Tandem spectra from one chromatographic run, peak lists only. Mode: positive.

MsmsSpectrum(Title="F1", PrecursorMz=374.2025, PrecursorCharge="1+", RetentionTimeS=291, msms=[(274.1667,0.02),(286.1260,0.21),(304.1405,0.56),(311.2337,0.01),(339.2184,0.02),(342.1404,0.01),(356.2111,1.00),(357.1106,0.13)])

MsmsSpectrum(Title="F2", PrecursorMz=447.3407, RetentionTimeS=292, msms=[(83.1177,0.11),(99.0897,0.24),(141.1111,0.86),(149.1141,0.16),(210.9962,0.06),(231.2025,0.06),(286.1810,0.07),(289.1671,1.00),(304.9417,0.07),(307.1761,0.42),(343.0838,0.09),(348.9768,0.06),(362.1663,0.10),(363.2849,0.06),(382.7648,0.11),(387.1994,0.16),(389.1503,0.06),(391.4661,0.14),(401.2043,0.07),(402.2642,0.09),(403.1267,0.09),(406.0217,0.09),(409.8885,0.06),(412.3929,0.13),(429.5193,0.56),(430.1886,0.24),(431.1950,0.85),(438.5132,0.19)])

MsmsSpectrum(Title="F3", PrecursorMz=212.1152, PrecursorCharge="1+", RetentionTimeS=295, msms=[(86.0751,0.06),(130.0664,0.11),(135.1526,0.16),(137.1022,0.06),(141.9457,0.21),(154.2038,0.08),(167.1227,0.09),(176.1174,0.15),(194.1478,1.00),(195.0968,0.65)])

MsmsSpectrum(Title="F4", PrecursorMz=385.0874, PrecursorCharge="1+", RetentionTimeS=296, msms=[(129.0857,0.10),(137.1386,0.04),(160.9583,0.04),(181.1073,0.03),(194.9384,0.05),(213.1115,0.05),(217.0642,0.06),(229.1631,0.04),(241.2555,0.11),(253.1322,0.07),(255.2563,0.25),(266.2843,0.04),(270.1589,0.04),(271.2340,0.04),(273.1653,0.06),(293.1699,0.05),(295.0938,0.03),(311.0930,0.04),(313.0165,0.04),(322.0254,0.05),(325.2183,0.16),(329.1456,0.08),(339.1974,0.06),(343.1150,0.08),(348.9175,0.04),(367.1892,1.00),(368.1523,0.12),(376.1035,0.05)])

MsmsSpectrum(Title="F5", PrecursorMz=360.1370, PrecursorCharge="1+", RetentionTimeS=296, msms=[(94.9585,0.01),(103.0706,0.01),(124.8304,0.01),(136.0712,0.39),(146.1147,0.02),(146.8725,0.01),(163.0433,0.01),(184.8885,0.02),(193.0468,0.01),(229.9207,0.03),(247.0536,1.00),(250.1506,0.02),(252.1318,0.02),(267.9361,0.01),(269.9608,0.06),(270.2022,0.33),(271.2054,0.09),(271.9589,0.02),(290.1034,0.36),(293.8226,0.01),(294.1408,0.01),(319.8532,0.02),(320.8495,0.29),(330.8441,0.06),(351.8891,0.01)])

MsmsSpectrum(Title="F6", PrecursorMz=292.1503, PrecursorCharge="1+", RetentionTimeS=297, msms=[(124.0738,1.00),(128.9515,0.02),(133.0632,0.03),(142.0838,0.05),(227.9214,0.04),(251.9217,0.02),(260.1249,0.02),(261.0352,0.03),(262.0702,0.04),(274.1401,0.01),(292.1497,0.25)])

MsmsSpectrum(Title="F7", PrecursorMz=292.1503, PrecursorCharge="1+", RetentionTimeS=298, msms=[(124.0026,1.00),(125.0080,0.02),(133.1295,0.01),(137.0471,0.01),(148.0815,0.01),(152.0070,0.02),(163.2002,0.03),(174.2246,0.04),(189.1953,0.07),(205.0227,0.04),(207.0462,0.03),(214.0117,0.04),(218.2071,0.02),(222.1461,0.02),(229.9467,0.08),(232.1147,0.04),(239.1602,0.02),(241.1682,0.04),(246.2086,0.03),(247.0862,0.03),(250.1126,0.02),(256.1135,0.02),(260.0729,0.05),(264.2147,0.09),(274.1365,0.19),(274.9978,0.26)])

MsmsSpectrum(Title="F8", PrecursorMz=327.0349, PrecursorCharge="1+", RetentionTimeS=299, msms=[(98.9828,1.00),(133.0029,0.03),(152.0610,0.03),(153.0673,0.11),(160.1770,0.02),(164.9183,0.03),(165.0293,0.03),(174.9892,0.06),(215.0250,0.02),(223.9896,0.02),(224.9762,0.03),(227.0766,0.02),(228.0903,0.03),(229.0987,0.04),(233.0328,0.14),(240.1553,0.03),(251.0423,0.06),(264.1048,0.02),(280.8074,0.07),(290.8029,0.04),(318.8524,0.02)])

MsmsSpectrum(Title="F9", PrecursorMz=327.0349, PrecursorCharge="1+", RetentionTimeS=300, msms=[(109.0891,0.01),(135.0378,0.02),(155.1539,0.03),(174.9821,0.10),(177.0506,0.03),(185.0941,0.02),(197.0244,0.02),(199.2098,0.04),(207.1363,0.01),(221.1751,0.02),(250.9239,1.00),(255.0161,0.04),(257.1679,0.02),(267.0230,0.04),(269.2664,0.16),(271.1470,0.01),(280.7840,0.03),(282.8980,0.01),(285.1447,0.01),(291.1296,0.03),(296.2835,0.03),(299.1215,0.03),(300.7852,0.04),(309.0656,0.16),(310.1943,0.03)])

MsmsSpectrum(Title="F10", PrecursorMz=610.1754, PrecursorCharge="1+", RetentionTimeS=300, msms=[(141.0090,0.01),(149.0425,0.14),(167.0524,0.02),(213.2169,0.02),(221.0808,0.29),(225.0404,0.02),(239.0912,0.12),(266.9944,0.04),(281.0470,0.15),(285.0051,0.26),(299.0569,0.17),(339.0407,0.02),(344.9704,0.05),(355.0646,1.00),(359.0216,0.02),(390.6843,0.01),(400.9771,0.11),(415.0315,0.10),(418.9882,0.05),(447.9012,0.02),(475.3823,0.01),(489.0437,0.02),(503.8978,0.01),(540.8697,0.02),(556.3205,0.01),(590.6472,0.01),(601.1664,0.01),(601.2180,0.01)])

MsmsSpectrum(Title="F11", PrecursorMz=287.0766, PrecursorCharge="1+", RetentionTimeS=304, msms=[(97.0036,0.06),(98.9830,0.02),(99.0791,0.02),(107.0476,0.04),(111.0189,0.03),(124.9979,0.02),(135.0186,0.02),(154.1203,0.04),(157.0582,0.02),(160.9740,0.02),(171.1474,0.01),(175.0125,0.02),(177.0648,1.00),(191.0819,0.02),(224.9615,0.01),(227.0428,0.04),(255.0529,0.05),(269.1051,0.12),(287.0779,0.25)])

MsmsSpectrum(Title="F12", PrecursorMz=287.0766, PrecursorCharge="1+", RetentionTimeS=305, msms=[(111.1206,0.02),(129.1218,0.02),(137.1374,0.02),(145.0385,0.04),(147.0151,0.01),(154.1297,0.07),(175.0147,0.05),(177.0156,0.88),(177.9991,0.02),(187.1046,0.01),(189.0938,0.02),(190.9365,0.02),(193.0562,0.09),(196.9942,0.02),(205.0961,0.06),(206.9918,0.01),(211.2111,0.04),(223.0603,0.06),(226.1040,0.03),(227.0752,0.11),(237.1089,0.02),(243.2274,0.10),(244.9721,0.05),(249.0262,0.01),(255.1025,0.07),(257.1586,0.02),(269.1408,1.00),(270.1613,0.07)])

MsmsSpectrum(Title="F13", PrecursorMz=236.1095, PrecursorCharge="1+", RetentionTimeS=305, msms=[(92.9931,0.03),(132.9457,0.03),(159.0632,0.13),(171.8676,0.24),(189.8783,0.34),(194.8833,0.17),(199.8739,0.13),(212.8938,1.00),(218.1499,0.05),(222.8890,0.26),(227.9217,0.23),(230.2857,0.03)])

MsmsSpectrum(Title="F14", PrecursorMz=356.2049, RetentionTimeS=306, msms=[(100.1105,0.02),(103.0736,0.01),(127.0844,0.02),(152.1045,0.01),(163.0119,0.01),(188.0784,0.01),(198.0497,0.01),(250.1510,0.58),(267.9638,0.06),(274.1282,0.03),(286.0138,0.01),(286.1273,0.67),(298.8396,0.01),(316.8533,0.16),(320.2291,0.02),(326.8488,0.04),(356.2044,1.00)])

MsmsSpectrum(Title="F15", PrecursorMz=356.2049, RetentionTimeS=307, msms=[(100.1088,0.04),(227.0842,0.02),(250.1954,0.35),(251.1588,0.01),(274.1744,0.05),(281.1971,0.01),(286.0850,1.00),(287.1630,0.03),(311.2338,0.02),(312.0080,0.03),(313.0759,0.02),(315.0487,0.02),(320.2027,0.05),(321.3795,0.02),(324.3115,0.01),(327.1036,0.02),(338.1018,0.08),(339.1930,0.10)])

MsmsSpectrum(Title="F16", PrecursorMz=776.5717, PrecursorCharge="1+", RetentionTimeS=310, msms=[(390.4420,0.07),(392.3424,0.04),(476.4897,0.13),(591.6030,1.00),(592.5922,0.14),(607.3232,0.05),(622.1274,0.03),(637.4221,0.01),(640.3916,0.06),(657.6149,0.03),(678.5823,0.07),(690.9764,0.02),(697.0021,0.03),(714.1973,0.15),(717.2273,0.05),(720.6106,0.03),(730.5377,0.12),(731.4071,0.06),(732.6582,0.06),(735.3892,0.05),(744.9005,0.10),(750.2190,0.05),(758.6014,0.45),(759.2014,0.03),(761.8929,0.11)])

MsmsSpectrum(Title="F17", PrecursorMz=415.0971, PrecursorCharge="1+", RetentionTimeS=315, msms=[(199.0422,0.08),(207.1489,0.12),(225.2239,0.09),(227.1450,0.23),(266.0543,0.08),(269.2157,0.12),(270.1568,0.29),(295.2394,0.09),(296.2721,0.09),(297.0940,0.15),(315.1171,0.07),(326.9107,0.08),(329.9178,0.09),(341.0611,0.12),(352.0316,0.11),(355.1552,0.11),(357.3015,0.26),(358.2179,0.08),(365.2295,0.09),(370.3119,0.08),(371.1715,0.15),(371.9269,0.08),(373.1497,0.08),(379.1992,0.10),(383.2807,0.07),(397.1773,1.00),(398.2912,0.28),(402.0880,0.09)])

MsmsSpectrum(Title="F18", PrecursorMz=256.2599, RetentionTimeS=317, msms=[(111.0969,0.02),(130.0458,0.01),(131.0762,0.03),(138.1057,0.02),(144.1863,0.01),(156.1659,0.02),(158.1862,0.03),(159.0380,1.00),(159.8698,0.04),(168.0567,0.02),(174.1461,0.02),(181.0667,0.01),(184.1083,0.01),(186.2061,0.02),(192.9727,0.02),(196.1408,0.03),(197.1204,0.01),(198.1191,0.05),(199.1960,0.01),(211.0308,0.01),(212.0871,0.02),(214.0662,0.04),(214.9518,0.02),(215.8713,0.03),(221.1554,0.06),(227.1622,0.01),(238.1500,0.25),(239.1106,0.21)])

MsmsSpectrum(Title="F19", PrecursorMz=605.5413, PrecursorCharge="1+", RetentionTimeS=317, msms=[(93.0684,0.06),(95.0842,0.42),(97.0998,0.22),(107.0842,0.04),(109.0996,0.32),(111.1151,0.11),(121.0994,0.16),(123.1149,0.15),(135.1147,0.16),(137.1301,0.06),(149.1296,0.08),(151.1459,0.04),(153.1260,0.03),(165.1603,0.04),(247.2386,0.08),(249.2535,0.03),(255.0553,0.02),(265.2481,0.23),(267.2645,0.07),(287.8510,0.02),(294.7402,0.02),(315.2774,0.02),(325.1745,0.02),(420.2315,0.02),(485.1288,0.03),(550.1726,0.02),(562.8431,0.03),(605.5405,1.00)])

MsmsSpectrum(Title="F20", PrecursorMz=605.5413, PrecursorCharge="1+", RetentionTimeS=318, msms=[(151.0894,0.04),(163.1600,0.04),(191.2088,0.05),(218.9637,0.06),(245.2115,0.05),(265.3302,0.11),(267.1944,0.24),(313.0348,0.06),(439.1827,0.06),(485.0636,0.08),(511.0973,0.07),(518.8765,0.06),(520.0486,0.08),(529.3071,0.06),(530.1263,0.07),(533.2596,0.07),(542.1478,0.08),(542.8225,0.05),(544.9450,0.13),(545.9000,0.13),(547.4641,0.15),(560.9440,0.15),(562.8456,0.10),(575.4903,0.13),(577.9293,0.11),(587.1088,0.47),(588.2769,1.00),(589.1537,0.05)])

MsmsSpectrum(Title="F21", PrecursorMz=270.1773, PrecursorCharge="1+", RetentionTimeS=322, msms=[(156.0746,0.03),(168.0743,0.02),(171.0740,0.10),(179.0327,0.01),(181.0307,0.01),(188.1003,0.02),(200.1000,1.00),(211.9093,0.02),(229.9203,0.23),(238.1514,0.03),(239.9157,0.06),(270.1779,0.13)])

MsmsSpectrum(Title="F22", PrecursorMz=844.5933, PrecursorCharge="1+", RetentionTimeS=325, msms=[(205.0937,0.01),(466.4349,0.02),(506.3742,0.02),(541.3585,0.02),(561.3689,0.02),(562.2371,0.04),(617.8132,0.02),(636.4583,0.01),(638.6232,0.02),(641.6217,0.03),(659.6940,1.00),(660.9884,0.01),(694.1268,0.01),(703.0879,0.01),(747.7189,0.02),(757.6001,0.10),(759.6421,0.01),(762.6366,0.01),(770.5649,0.02),(785.5587,0.02),(792.6362,0.01),(800.9896,0.06),(817.7596,0.01),(824.4292,0.02),(826.4067,0.16),(827.7894,0.05),(828.4196,0.02),(831.3268,0.03)])

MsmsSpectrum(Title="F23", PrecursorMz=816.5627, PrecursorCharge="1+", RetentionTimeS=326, msms=[(258.7889,0.02),(341.4203,0.02),(385.4406,0.02),(473.2917,0.02),(476.3246,0.06),(478.5167,0.02),(503.2166,0.02),(527.2156,0.03),(532.6520,0.02),(631.5876,1.00),(632.4089,0.04),(670.6208,0.04),(696.5989,0.06),(718.6036,0.03),(727.0513,0.04),(729.5924,0.10),(730.2196,0.02),(731.5468,0.04),(755.3723,0.03),(767.8304,0.03),(773.5679,0.02),(780.8651,0.03),(784.4418,0.04),(792.7235,0.03),(798.6841,0.28),(799.6208,0.09),(812.2893,0.02),(816.5510,0.23)])

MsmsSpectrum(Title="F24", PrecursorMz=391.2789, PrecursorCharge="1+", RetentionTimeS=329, msms=[(113.0265,0.30),(148.9454,0.86),(166.9528,0.15),(257.0734,0.02),(261.0564,0.21),(275.0615,0.02),(279.1044,1.00),(315.1733,0.01),(355.3036,0.01),(373.1355,0.05),(374.1259,0.02)])

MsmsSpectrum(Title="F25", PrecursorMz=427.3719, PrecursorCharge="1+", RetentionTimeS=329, msms=[(101.0583,0.52),(111.0424,1.00),(129.0526,0.68),(136.0598,0.05),(147.0627,0.07),(164.0715,0.03),(269.2060,0.08),(276.9806,0.05),(277.0419,0.02),(281.0880,0.03),(290.9387,0.03),(321.3942,0.03)])

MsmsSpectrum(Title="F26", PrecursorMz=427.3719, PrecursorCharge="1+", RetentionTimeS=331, msms=[(111.0598,0.02),(128.9512,0.12),(141.1090,0.01),(147.1772,0.01),(185.1084,0.01),(251.2942,0.02),(269.1420,1.00),(287.1954,0.21),(343.0517,0.01),(367.0529,0.03),(371.0219,0.02),(383.9553,0.01),(409.2739,0.06),(410.1759,0.05),(418.8516,0.01)])

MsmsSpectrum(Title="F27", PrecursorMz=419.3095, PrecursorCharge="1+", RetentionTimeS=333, msms=[(71.0908,0.04),(127.0608,0.53),(148.9942,0.09),(182.9482,0.03),(190.0496,0.04),(245.2091,0.03),(272.1608,0.05),(275.0832,1.00),(293.1765,0.53),(307.2253,0.03),(321.0569,0.03),(334.9007,0.04),(342.9106,0.05),(357.1050,0.03),(358.9173,0.07),(359.9854,0.07),(361.0749,0.07),(370.0957,0.06),(374.7554,0.15),(377.9823,0.06),(383.0088,0.04),(384.2539,0.13),(388.2882,0.06),(401.1644,0.29),(402.0784,0.28),(403.1320,0.03),(410.3623,0.08),(411.2707,0.09)])

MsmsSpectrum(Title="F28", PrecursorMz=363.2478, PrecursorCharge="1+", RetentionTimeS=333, msms=[(110.1109,0.04),(128.0701,0.05),(133.9272,0.05),(142.1206,0.20),(143.1236,0.15),(149.0210,0.52),(196.7858,0.04),(210.7701,0.05),(251.0345,0.06),(262.2619,0.05),(297.0465,0.04),(307.0965,1.00),(308.1012,0.11),(322.8488,0.13),(325.8706,0.05),(363.2453,0.25)])

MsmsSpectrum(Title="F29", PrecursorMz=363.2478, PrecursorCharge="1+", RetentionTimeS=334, msms=[(99.1045,0.32),(123.1342,0.02),(149.0224,0.22),(160.9369,0.01),(169.1014,0.01),(247.0836,1.00),(250.7894,0.03),(259.0346,0.01),(263.2835,0.02),(265.0686,0.26),(275.1286,0.03),(279.0467,0.02),(283.0422,0.02),(289.3410,0.01),(293.1008,0.05),(303.0086,0.07),(305.0826,0.03),(307.0899,0.02),(308.1581,0.03),(318.1017,0.04),(321.2219,0.01),(322.2344,0.01),(327.2535,0.06),(335.2448,0.03),(336.1877,0.04),(336.8123,0.02),(345.1644,0.31),(346.1680,0.15)])

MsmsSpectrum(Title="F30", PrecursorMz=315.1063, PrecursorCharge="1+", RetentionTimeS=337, msms=[(116.9610,0.53),(128.0202,0.08),(168.1735,0.08),(179.0518,0.12),(183.2003,0.12),(187.0801,0.18),(193.0768,0.18),(201.1815,0.12),(207.0193,0.06),(213.0879,0.11),(214.0928,0.08),(214.7976,0.08),(219.0590,0.20),(226.1756,0.09),(241.2373,0.30),(245.1937,0.06),(247.1713,0.13),(253.1780,0.17),(255.1247,0.07),(256.1976,0.08),(269.1835,0.18),(271.1377,0.14),(279.2505,0.17),(283.0908,0.22),(284.1116,0.08),(297.1054,1.00),(298.2500,0.34),(300.1301,0.14)])

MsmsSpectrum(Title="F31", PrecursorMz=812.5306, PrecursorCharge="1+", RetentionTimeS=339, msms=[(207.9150,0.54),(223.9879,0.02),(339.3651,0.03),(341.3000,0.07),(454.2763,0.08),(545.2946,0.02),(548.5546,0.03),(604.9021,0.03),(605.6648,0.95),(607.1201,0.02),(627.6280,0.74),(629.8590,0.03),(645.6252,0.05),(662.3068,0.02),(692.2992,0.03),(693.7173,0.03),(711.9487,0.02),(714.5762,0.54),(725.5547,1.00),(728.1217,0.04),(739.3251,0.04),(752.6392,0.02),(754.6321,0.03),(767.5271,0.02),(781.7157,0.04),(794.6829,0.05),(795.4486,0.05),(802.9922,0.03)])

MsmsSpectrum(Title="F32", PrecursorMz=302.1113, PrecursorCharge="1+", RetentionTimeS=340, msms=[(153.0730,0.05),(159.1609,0.13),(164.0114,0.04),(191.0026,0.13),(195.2437,0.08),(215.0829,0.05),(216.9753,0.17),(241.0146,0.24),(242.1465,0.12),(243.1534,0.35),(246.2249,0.06),(256.1711,0.07),(257.1686,0.09),(258.0685,0.31),(260.9961,0.24),(266.1909,0.09),(267.0693,0.06),(270.1765,0.07),(274.2672,0.08),(284.3281,1.00),(285.3195,0.70)])

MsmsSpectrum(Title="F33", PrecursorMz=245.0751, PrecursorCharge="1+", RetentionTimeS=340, msms=[(90.9099,0.01),(103.8931,0.01),(111.0421,0.02),(128.9517,0.07),(133.0988,0.01),(138.1122,0.01),(201.0439,0.03),(203.1428,0.01),(217.0380,0.14),(219.0533,0.02),(227.1018,0.01),(232.7993,0.01),(245.0750,1.00)])

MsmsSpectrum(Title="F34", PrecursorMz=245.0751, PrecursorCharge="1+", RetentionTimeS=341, msms=[(99.0626,0.09),(132.0446,0.02),(132.9873,0.13),(134.9505,0.09),(140.8955,0.04),(143.0993,0.10),(145.9525,0.07),(157.0778,0.03),(169.1671,0.09),(170.0303,0.04),(173.8950,0.02),(183.9774,0.14),(185.0382,0.19),(189.1898,0.19),(201.0700,0.14),(203.1946,0.11),(208.9468,0.05),(211.0189,0.05),(211.9789,0.09),(213.0802,0.16),(215.0681,0.10),(217.1793,0.20),(227.0941,1.00),(228.1991,0.45)])

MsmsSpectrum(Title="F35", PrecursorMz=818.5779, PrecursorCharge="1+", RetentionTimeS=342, msms=[(265.3071,0.02),(339.2984,0.02),(480.4689,0.02),(506.3292,0.02),(531.6328,0.02),(552.8217,0.02),(565.2175,0.02),(605.5697,0.02),(627.7109,0.02),(632.6201,0.02),(633.6024,1.00),(655.3851,0.03),(659.8214,0.02),(667.5690,0.02),(673.2611,0.03),(706.0796,0.02),(713.5641,0.05),(716.4192,0.03),(720.4836,0.03),(731.6357,0.03),(733.5562,0.02),(737.5647,0.03),(759.5969,0.03),(775.9629,0.03),(783.3458,0.03),(788.2020,0.02),(800.7709,0.10),(801.6846,0.21)])

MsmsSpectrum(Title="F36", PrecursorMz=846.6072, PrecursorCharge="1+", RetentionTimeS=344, msms=[(367.0776,0.02),(407.2672,0.02),(511.4276,0.02),(561.3289,0.04),(562.2531,0.11),(564.2585,0.11),(566.2485,0.02),(605.6224,0.06),(641.9115,0.02),(659.5499,0.04),(660.6877,0.07),(661.6861,1.00),(662.9308,0.04),(679.6985,0.02),(706.7594,0.02),(759.5264,0.15),(761.1593,0.06),(762.1555,0.04),(784.4658,0.03),(786.4384,0.05),(792.8545,0.03),(801.7778,0.03),(802.7333,0.07),(809.2014,0.02),(828.5828,0.04),(829.3752,0.03),(831.2874,0.04),(846.6195,0.13)])

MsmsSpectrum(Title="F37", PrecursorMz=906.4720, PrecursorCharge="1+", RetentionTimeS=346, msms=[(351.2584,0.04),(355.0902,0.04),(429.0533,0.04),(467.2770,0.03),(499.2667,0.03),(587.4238,0.03),(605.6821,0.05),(621.4895,0.04),(622.3446,0.07),(643.3728,0.03),(653.3653,0.04),(654.6538,0.05),(671.3901,0.16),(689.5225,0.06),(699.3378,0.04),(707.4690,0.05),(725.4033,0.17),(743.4064,1.00),(744.3560,0.04),(786.3737,0.04),(819.5311,0.05),(862.4376,0.03),(864.2015,0.04),(870.4062,0.08),(871.0859,0.04),(871.8055,0.03),(888.5295,0.15),(898.5032,0.05)])

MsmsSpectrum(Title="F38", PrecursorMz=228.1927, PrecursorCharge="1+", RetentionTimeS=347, msms=[(128.0829,0.02),(129.0596,0.02),(151.1077,0.03),(168.0885,0.02),(170.1432,0.01),(175.1692,0.41),(182.1007,0.01),(192.2098,0.01),(193.1007,0.81),(196.1177,0.03),(210.1577,0.15),(211.0808,1.00)])

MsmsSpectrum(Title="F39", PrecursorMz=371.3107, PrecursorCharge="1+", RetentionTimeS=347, msms=[(92.9618,0.06),(96.9639,0.07),(101.0583,0.37),(105.0319,0.06),(111.0425,1.00),(116.9665,0.17),(120.9804,0.05),(129.0528,0.90),(133.0843,0.09),(136.8732,0.05),(138.9908,0.22),(147.0630,0.17),(195.0332,0.99),(244.9534,0.12),(245.0771,0.22),(245.9568,0.10),(268.2597,0.81),(285.0048,0.21),(309.1693,0.05),(310.9931,0.07),(326.7256,0.05),(353.2902,0.05),(361.9551,0.13)])

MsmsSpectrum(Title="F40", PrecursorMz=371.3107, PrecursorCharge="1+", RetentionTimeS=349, msms=[(111.0882,0.02),(129.0349,0.20),(147.0542,0.21),(213.0993,0.02),(224.9888,0.01),(241.1574,0.31),(246.0424,0.01),(259.1094,1.00),(265.9171,0.01),(268.2676,0.17),(269.2324,0.01),(271.1949,0.01),(298.0877,0.01),(311.3000,0.02),(313.2444,0.11),(314.3887,0.01),(315.1083,0.01),(327.1413,0.04),(329.1252,0.03),(335.2604,0.02),(339.1879,0.02),(353.1918,0.15),(354.2802,0.07),(355.1189,0.22),(362.2667,0.02)])

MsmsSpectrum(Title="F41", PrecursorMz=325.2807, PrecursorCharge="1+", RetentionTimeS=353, msms=[(208.1665,0.04),(209.1511,0.01),(225.1920,0.01),(226.1767,0.10),(233.1613,0.01),(243.2032,0.15),(265.9849,0.01),(278.8099,0.01),(308.2552,0.01),(325.2805,1.00)])

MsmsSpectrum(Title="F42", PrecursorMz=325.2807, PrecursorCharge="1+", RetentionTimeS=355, msms=[(86.0069,0.05),(139.0624,0.09),(191.1217,0.09),(208.0645,0.14),(210.8833,0.04),(212.8817,0.07),(225.2400,0.14),(226.1638,0.17),(233.2279,0.14),(238.2164,0.07),(239.8982,0.05),(241.0689,0.06),(243.1743,0.97),(249.1105,0.06),(261.1321,0.09),(265.0390,0.19),(266.0214,0.21),(267.0084,0.09),(269.2153,0.08),(279.2472,0.13),(284.1363,0.09),(291.1143,0.06),(293.2635,0.19),(296.0282,0.05),(296.9189,0.10),(307.2701,1.00),(308.2184,0.14),(323.1569,0.05)])

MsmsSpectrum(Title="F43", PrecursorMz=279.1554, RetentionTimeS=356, msms=[(69.0866,0.02),(123.1581,0.02),(141.0672,0.02),(143.1152,0.03),(145.0606,0.08),(149.0527,0.21),(159.0496,0.05),(165.1324,0.04),(167.0472,0.12),(173.1779,0.02),(201.2062,0.05),(203.0711,0.18),(205.0540,0.81),(206.1306,0.03),(215.1562,0.03),(217.0460,0.03),(219.0970,0.09),(221.1702,0.13),(223.1701,0.05),(233.1771,0.08),(234.9072,0.05),(237.1067,0.08),(238.0415,0.02),(243.2030,0.13),(247.2137,0.03),(251.0078,0.08),(261.1195,1.00),(262.2147,0.05)])

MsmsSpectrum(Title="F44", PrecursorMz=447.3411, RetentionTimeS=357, msms=[(141.0592,0.78),(167.0731,0.06),(250.8216,0.05),(252.2699,0.05),(254.9440,0.22),(272.9828,0.12),(289.1630,1.00),(294.0398,0.09),(307.1802,0.25),(315.1352,0.13),(325.1987,0.08),(331.2118,0.09),(341.1345,0.08),(358.9957,0.06),(362.1463,0.17),(362.9674,0.15),(366.1996,0.08),(371.1930,0.06),(377.1206,0.12),(387.0058,0.15),(389.1987,0.29),(391.0761,0.11),(402.2638,0.17),(403.0884,0.10),(419.1481,0.09),(429.1003,0.87),(430.3363,0.54),(431.2122,0.71)])

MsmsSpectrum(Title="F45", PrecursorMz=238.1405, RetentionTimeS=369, msms=[(75.0230,0.08),(103.0359,0.03),(123.0818,0.03),(139.1049,0.13),(140.1767,0.07),(154.9339,0.07),(155.8478,0.10),(163.0123,0.06),(168.1239,0.26),(174.0431,0.07),(175.1241,0.09),(176.1783,0.11),(177.9398,0.42),(178.9270,0.05),(182.0648,0.21),(193.0623,0.02),(193.9363,0.10),(194.9217,0.69),(196.0321,0.94),(210.1318,0.11),(211.8782,0.08),(220.1335,1.00),(220.9565,0.47),(222.0050,0.06)])

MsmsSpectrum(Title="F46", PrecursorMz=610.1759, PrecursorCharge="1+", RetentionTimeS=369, msms=[(112.0068,0.01),(130.0376,0.02),(149.0425,0.20),(167.0527,0.04),(176.1483,0.01),(221.0807,0.30),(225.0391,0.02),(239.0910,0.12),(249.9390,0.01),(266.9966,0.03),(281.0468,0.15),(285.0049,0.27),(299.0569,0.19),(327.0244,0.01),(344.9709,0.06),(355.0645,1.00),(367.3273,0.01),(400.9774,0.09),(415.0307,0.10),(418.9889,0.07),(430.1633,0.01),(449.1515,0.01)])

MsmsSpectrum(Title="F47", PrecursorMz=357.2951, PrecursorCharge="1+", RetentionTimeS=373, msms=[(102.9383,0.02),(105.0327,0.04),(115.0373,0.26),(176.0025,0.02),(191.0871,0.02),(206.8493,0.02),(206.9907,0.02),(223.1663,0.02),(227.0434,0.05),(227.9218,0.13),(237.9178,0.04),(240.9416,0.02),(243.0532,0.10),(244.0564,0.26),(251.1570,0.02),(267.9636,0.31),(276.8055,0.02),(287.0025,0.03),(287.1298,0.04),(298.8430,0.03),(311.1164,0.03),(316.8534,1.00),(317.8575,0.05),(326.8486,0.20),(357.2917,0.03)])

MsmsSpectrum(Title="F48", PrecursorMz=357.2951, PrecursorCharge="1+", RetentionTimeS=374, msms=[(113.0423,0.11),(114.9937,0.30),(133.0383,0.22),(199.0848,0.02),(227.0981,0.19),(239.1533,0.04),(243.8490,0.09),(245.1234,1.00),(257.1472,0.04),(259.1178,0.02),(283.3325,0.03),(287.1744,0.05),(288.0367,0.02),(296.8882,0.08),(299.2686,0.04),(301.1700,0.03),(312.8861,0.08),(315.0768,0.04),(316.1861,0.02),(321.3559,0.04),(325.2744,0.04),(326.2054,0.03),(328.3298,0.03),(333.7899,0.02),(339.1169,0.26),(340.0608,0.10),(341.0549,0.03),(348.7617,0.03)])

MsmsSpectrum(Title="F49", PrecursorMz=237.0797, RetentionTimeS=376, msms=[(105.0321,0.03),(115.0526,0.01),(116.9664,1.00),(118.9819,0.01),(134.9767,0.11),(152.9868,0.03),(191.0827,0.05),(193.0983,0.01),(195.0331,0.59),(209.0928,0.02),(219.0772,0.04),(227.9221,0.03)])

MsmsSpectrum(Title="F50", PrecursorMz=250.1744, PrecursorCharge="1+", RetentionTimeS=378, msms=[(106.0067,0.03),(127.0646,0.07),(137.1181,0.06),(143.9402,0.10),(152.1480,0.06),(163.0416,0.03),(164.9823,0.04),(168.1247,0.05),(175.8325,0.06),(186.1463,0.05),(190.0664,0.25),(192.1970,0.06),(204.1069,0.11),(205.0663,0.07),(206.1912,0.39),(208.0483,0.04),(209.8795,0.09),(221.0700,0.07),(222.1892,0.29),(232.1104,1.00),(232.9984,0.32)])

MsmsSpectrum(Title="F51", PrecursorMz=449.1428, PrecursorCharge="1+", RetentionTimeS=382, msms=[(147.1147,0.04),(163.0134,0.02),(260.9885,0.26),(337.0186,0.71),(393.0806,1.00),(409.7809,0.02),(449.1414,0.25)])

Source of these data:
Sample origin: Homo sapiens
Instrument: LTQ Orbitrap Velos
Extract: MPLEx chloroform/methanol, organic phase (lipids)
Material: cultured lung cells, lipid extract
Treatment: pandemic H1N1 influenza virus (Cal04)
Time: 48 h
Method: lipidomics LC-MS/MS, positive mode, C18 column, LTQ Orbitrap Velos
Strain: Calu-3
Title: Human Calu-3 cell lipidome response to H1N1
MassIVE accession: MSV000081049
